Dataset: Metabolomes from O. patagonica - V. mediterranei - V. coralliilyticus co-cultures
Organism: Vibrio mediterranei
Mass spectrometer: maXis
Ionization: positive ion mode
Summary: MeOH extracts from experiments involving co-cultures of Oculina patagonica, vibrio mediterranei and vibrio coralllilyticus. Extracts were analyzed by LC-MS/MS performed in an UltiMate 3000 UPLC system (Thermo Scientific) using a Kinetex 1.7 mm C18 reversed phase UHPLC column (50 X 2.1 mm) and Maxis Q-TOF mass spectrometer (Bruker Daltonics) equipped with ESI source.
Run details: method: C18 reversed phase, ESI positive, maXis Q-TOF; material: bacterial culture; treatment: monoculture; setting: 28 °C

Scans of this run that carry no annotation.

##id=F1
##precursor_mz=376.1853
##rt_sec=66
m/e;intensity
102.0556;20
116.0730;44
119.0501;9
129.0994;14
130.1126;8
136.0760;66
167.0765;8
171.1128;7
182.0452;11
187.1044;7
197.1294;15
199.0756;8
217.0842;26
217.1052;13
233.1298;100
234.1301;18
241.0938;9
259.1032;7
261.1272;10
279.1349;20
312.1904;8
359.1671;8

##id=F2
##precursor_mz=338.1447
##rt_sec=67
m/e;intensity
102.0550;31
110.0718;16
129.1018;15
130.0515;19
148.0612;15
155.0967;12
157.0989;26
166.0924;16
186.0930;12
187.1131;18
199.0755;55
217.0804;31
218.0834;12
227.0674;65
233.1103;13
235.0889;16
244.1294;20
245.0764;100
246.0849;15
249.0999;13
314.1007;13
323.1545;15

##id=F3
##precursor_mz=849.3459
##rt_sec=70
m/e;intensity
116.0742;34
199.0714;23
203.1015;30
229.1566;100
230.1680;30
231.0981;33
242.1534;50
244.1230;21
245.0629;19
262.1000;31
263.1127;19
358.1550;35
359.1604;27
374.1227;15
375.1919;45
458.1379;16
475.1786;18
552.2268;16
570.2509;15
588.2619;19
619.2364;24
849.3423;58

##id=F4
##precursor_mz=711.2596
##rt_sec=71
m/e;intensity
102.0563;19
167.0809;28
173.0933;17
227.1019;37
229.1182;18
268.1211;19
296.1225;99
321.1553;65
332.1463;25
344.1815;44
349.1514;26
368.0894;23
413.2037;100
414.2073;37
450.2003;23
478.1885;33
484.2377;18
511.1809;15
537.1749;15
577.2624;19
595.2644;40
596.2798;17

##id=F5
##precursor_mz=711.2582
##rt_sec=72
m/e;intensity
199.1115;21
225.0931;25
227.1029;42
229.1171;15
245.1127;15
250.1138;19
252.1053;17
268.1342;15
296.1227;76
321.1508;39
332.1445;19
333.1515;20
344.1798;85
413.1997;100
414.2062;36
478.1890;38
577.2536;15
595.2835;26
596.2687;20
613.2800;19
622.0290;15
711.2529;18

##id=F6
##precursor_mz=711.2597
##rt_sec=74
m/e;intensity
167.0786;30
185.0896;13
199.1063;17
227.1026;16
244.1305;12
247.1275;12
250.1185;17
296.1206;49
321.1555;18
324.1526;12
332.1436;13
344.1783;100
349.1493;25
413.1957;55
478.1958;31
554.1794;24
594.2065;17
595.2673;31
613.2727;20
665.2090;17
683.2126;16
695.2203;21

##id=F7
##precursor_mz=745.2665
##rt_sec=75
m/e;intensity
120.0815;32
171.0769;19
199.0692;44
258.1056;18
276.1358;15
297.0449;35
300.1231;16
310.1074;16
312.1499;16
328.1108;29
329.1235;17
380.1168;18
387.1553;34
397.1347;100
398.1205;17
398.1536;21
413.2122;18
415.1452;42
426.0906;36
510.2185;17
647.3391;16
713.2244;16

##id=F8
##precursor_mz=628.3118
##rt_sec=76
m/e;intensity
104.0590;7
129.1039;8
147.1128;26
181.1116;3
226.1587;12
227.1590;8
238.1168;9
239.1192;3
244.1660;100
245.1719;10
270.1184;4
288.1117;4
314.1195;40
315.1152;11
315.2017;16
316.1154;4
357.1558;3
368.9375;4
372.1343;4
385.1398;5
411.2219;4
628.3203;59

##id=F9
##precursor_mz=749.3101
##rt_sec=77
m/e;intensity
120.0786;60
121.0864;20
147.0776;31
165.1019;52
171.0995;19
182.0450;19
183.1512;17
217.1144;17
248.1377;19
258.1073;41
276.1355;100
277.1452;34
298.0084;17
311.0826;30
328.1117;25
345.1540;39
346.1568;18
457.1640;18
474.1993;47
510.2200;25
603.2327;23
749.3040;40

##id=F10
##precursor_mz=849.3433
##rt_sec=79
m/e;intensity
203.1071;69
229.1532;22
231.0986;52
243.1370;23
244.0959;21
245.0826;58
262.1019;51
328.1078;26
346.1229;86
347.1295;37
348.1371;21
358.1591;33
374.1121;27
375.1864;49
475.1659;73
560.2529;22
571.1652;20
588.2547;44
605.2706;21
716.2947;37
717.3174;38
849.3464;100

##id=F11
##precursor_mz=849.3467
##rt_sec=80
m/e;intensity
203.1024;33
227.0644;22
231.0937;26
242.1528;32
243.1321;21
245.0782;100
262.1039;68
344.1816;19
346.1259;57
358.1629;48
375.1852;26
447.1819;18
457.1526;35
458.1562;17
475.1606;43
476.1714;27
570.2335;28
588.2568;26
619.2593;18
698.2889;22
716.3111;28
849.3506;56

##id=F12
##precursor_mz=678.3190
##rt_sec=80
m/e;intensity
147.0779;14
185.0928;32
186.1059;12
188.1186;13
227.0658;16
235.0855;30
236.0884;14
244.1284;87
245.1257;25
304.1026;55
305.1049;15
322.1148;100
332.1400;52
333.1579;17
377.1921;13
389.1981;20
407.2049;60
417.1855;64
418.1973;15
435.1872;41
436.1892;17
678.3101;26

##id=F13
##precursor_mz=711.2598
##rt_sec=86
m/e;intensity
139.0848;14
167.0816;25
183.0732;15
199.1055;14
227.1056;35
252.1043;12
268.1318;10
296.1234;97
297.1265;15
321.1572;28
342.1647;11
344.1797;39
349.1519;28
350.0773;14
413.2026;100
414.2041;26
450.2016;12
478.1929;20
595.2729;27
613.2848;16
614.2844;11
711.2558;21

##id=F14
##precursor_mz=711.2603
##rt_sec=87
m/e;intensity
139.0852;17
140.0103;20
167.0815;22
183.0792;17
199.1072;25
227.1029;38
229.1202;11
296.1234;92
321.1580;38
324.1507;10
326.1715;17
344.1817;52
345.1823;11
349.1490;32
350.1497;12
367.1964;15
413.2019;100
414.2019;17
478.1870;45
596.2778;14
613.2838;20
711.2562;12

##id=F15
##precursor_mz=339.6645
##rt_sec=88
m/e;intensity
110.0714;13
129.1046;14
134.0458;16
146.0180;16
147.0755;20
168.0195;18
182.0966;20
189.0756;18
189.2407;12
216.1342;15
235.0854;100
241.1125;19
249.0938;12
259.0837;13
276.2342;12
287.0832;15
288.0926;13
294.1226;22
304.1046;40
317.1061;13
322.1140;79
323.1205;31

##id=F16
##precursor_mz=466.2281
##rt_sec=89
m/e;intensity
110.0714;16
110.0985;21
119.0465;15
129.1055;26
136.0738;42
145.0628;15
147.0792;17
173.1316;21
181.0638;15
189.1148;14
241.1156;26
289.1728;17
292.1772;18
319.1727;16
325.1245;29
338.1705;63
339.1227;25
339.1741;16
421.2014;27
422.2142;20
427.1569;16
466.2229;100

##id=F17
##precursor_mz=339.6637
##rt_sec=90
m/e;intensity
110.0632;16
111.0913;15
130.0482;18
147.0789;15
161.0680;14
177.0852;11
190.0597;12
193.0711;16
200.0641;13
213.0927;13
218.0523;12
219.0596;22
230.0628;14
235.0824;100
244.1363;37
292.1089;21
294.1216;30
304.1072;80
305.1013;28
306.1048;15
322.1142;57
326.1955;18

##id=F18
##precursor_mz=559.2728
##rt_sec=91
m/e;intensity
101.0734;7
102.0538;8
130.0571;9
138.0668;8
147.0773;23
160.1049;6
169.1143;7
185.0524;6
186.0443;8
213.1215;7
226.1212;11
227.1023;17
230.0790;7
244.1277;100
245.1282;7
249.0704;10
314.0944;8
316.1549;10
318.1115;7
328.0929;6
443.2042;7
557.2798;7

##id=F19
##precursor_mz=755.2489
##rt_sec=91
m/e;intensity
139.0890;19
167.0841;19
209.0547;19
227.1001;43
229.1459;21
268.1371;18
278.1102;21
296.1239;37
326.1801;31
342.1733;23
344.1835;100
365.1473;26
393.1368;34
394.0602;24
413.1997;81
414.2161;17
415.2224;18
522.1805;28
620.1566;19
639.2587;21
719.2449;20
755.2531;39

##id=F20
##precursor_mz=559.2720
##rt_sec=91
m/e;intensity
110.0756;10
114.0919;11
130.0587;12
147.0788;61
148.0622;9
164.0419;8
167.0813;9
169.1374;14
174.0007;7
196.1438;6
197.1304;12
216.0959;12
224.1174;8
227.1048;19
242.1134;6
244.1284;100
247.1151;9
249.0724;12
254.1223;8
288.1156;8
298.1347;9
342.2085;9

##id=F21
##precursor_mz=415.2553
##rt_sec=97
m/e;intensity
110.0728;8
116.0705;14
130.0492;8
130.0616;8
144.0839;8
159.0905;49
169.1306;11
183.1479;100
197.1306;12
201.1176;14
211.1500;26
214.1248;7
219.1194;19
229.1516;10
256.1340;14
286.1323;8
299.1740;14
303.1016;44
316.1818;27
317.1931;17
320.1273;9
386.2485;8

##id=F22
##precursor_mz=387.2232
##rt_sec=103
m/e;intensity
110.0662;10
121.0404;8
129.1046;36
131.0837;18
155.0430;9
157.1000;6
159.0884;11
171.0790;6
171.1123;17
199.1258;6
209.1227;8
219.1374;8
226.1499;7
227.1591;7
229.1535;100
230.1605;21
241.1138;7
246.1219;7
248.1158;8
271.1123;7
271.1479;9
287.0984;7

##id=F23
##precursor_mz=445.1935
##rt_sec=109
m/e;intensity
102.0602;13
116.0699;21
129.1005;11
130.0485;100
130.0851;11
142.1206;17
147.0820;18
164.1159;11
173.1235;32
188.1073;11
195.1118;11
197.1256;23
201.1229;15
203.1001;16
213.0856;17
215.1420;13
229.1515;14
233.1136;22
241.0848;31
242.0911;17
256.1379;19
316.1367;13

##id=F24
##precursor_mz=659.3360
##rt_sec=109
m/e;intensity
132.0784;48
157.0978;31
171.1130;38
214.1179;25
226.0834;30
243.1098;100
244.0955;24
258.1079;42
270.1788;49
271.1388;42
276.1184;52
314.0989;61
339.2054;47
355.1256;67
356.1063;33
367.1910;28
373.1378;43
384.2293;46
390.1627;63
399.2024;24
512.2799;25
659.3293;59

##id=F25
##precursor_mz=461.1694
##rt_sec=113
m/e;intensity
99.9906;13
102.0572;33
126.0529;15
129.0978;14
130.0496;21
132.0836;14
152.0693;24
167.0814;100
168.0589;14
174.0565;14
191.0908;13
195.0860;18
201.0877;68
215.0840;27
215.1475;18
217.0866;12
243.0758;19
263.1370;14
299.0989;15
341.1071;17
350.1331;13
401.0883;12

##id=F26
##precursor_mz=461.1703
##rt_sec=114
m/e;intensity
98.0231;12
102.0550;100
104.0520;16
117.0406;15
139.0858;13
147.0733;39
159.0729;13
159.1147;15
167.0816;89
168.0854;50
170.0583;14
185.0599;13
197.0539;15
201.0878;86
210.0973;15
215.0845;46
215.1398;32
224.0641;18
229.1616;22
243.0781;37
268.1306;13
296.1148;13

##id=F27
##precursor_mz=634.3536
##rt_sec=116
m/e;intensity
129.1046;21
136.0781;19
147.0772;17
157.0916;8
167.0791;9
167.1154;8
169.1330;8
199.1125;15
227.1039;42
244.1277;100
244.1679;8
245.1299;18
256.1667;11
288.1152;8
292.1671;23
314.1320;11
315.1334;16
325.2265;8
344.1783;12
374.2253;10
391.2363;30
392.2311;15

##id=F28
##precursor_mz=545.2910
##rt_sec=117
m/e;intensity
130.0468;9
147.0742;18
167.0790;9
171.1146;9
173.1295;14
198.1276;17
225.1285;10
226.1223;29
227.1044;11
244.1264;100
245.1309;10
259.0934;23
260.1026;12
276.1223;15
311.1711;10
343.1562;16
356.1428;11
357.2175;16
373.1718;23
374.1738;14
406.1481;9
543.3209;13

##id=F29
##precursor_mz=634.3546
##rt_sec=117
m/e;intensity
120.0501;18
129.1053;20
152.0409;12
183.1530;12
197.0490;13
201.0848;12
227.0976;17
244.1265;100
245.1242;28
256.1638;33
258.1076;16
264.1046;12
292.1650;33
295.1352;12
308.0842;13
315.1368;23
325.2188;13
344.1857;25
353.2086;17
391.2281;39
458.2695;15
624.7176;13

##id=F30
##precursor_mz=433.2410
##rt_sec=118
m/e;intensity
123.0855;10
127.0902;9
154.1215;7
158.0924;8
167.0815;8
171.0104;7
176.1621;6
183.0947;6
190.1081;8
235.1060;9
239.1343;16
244.1698;7
247.1091;8
256.1158;8
258.0342;7
262.1572;7
268.1080;6
336.1905;32
337.1891;12
369.1445;7
390.1978;10
433.2364;100
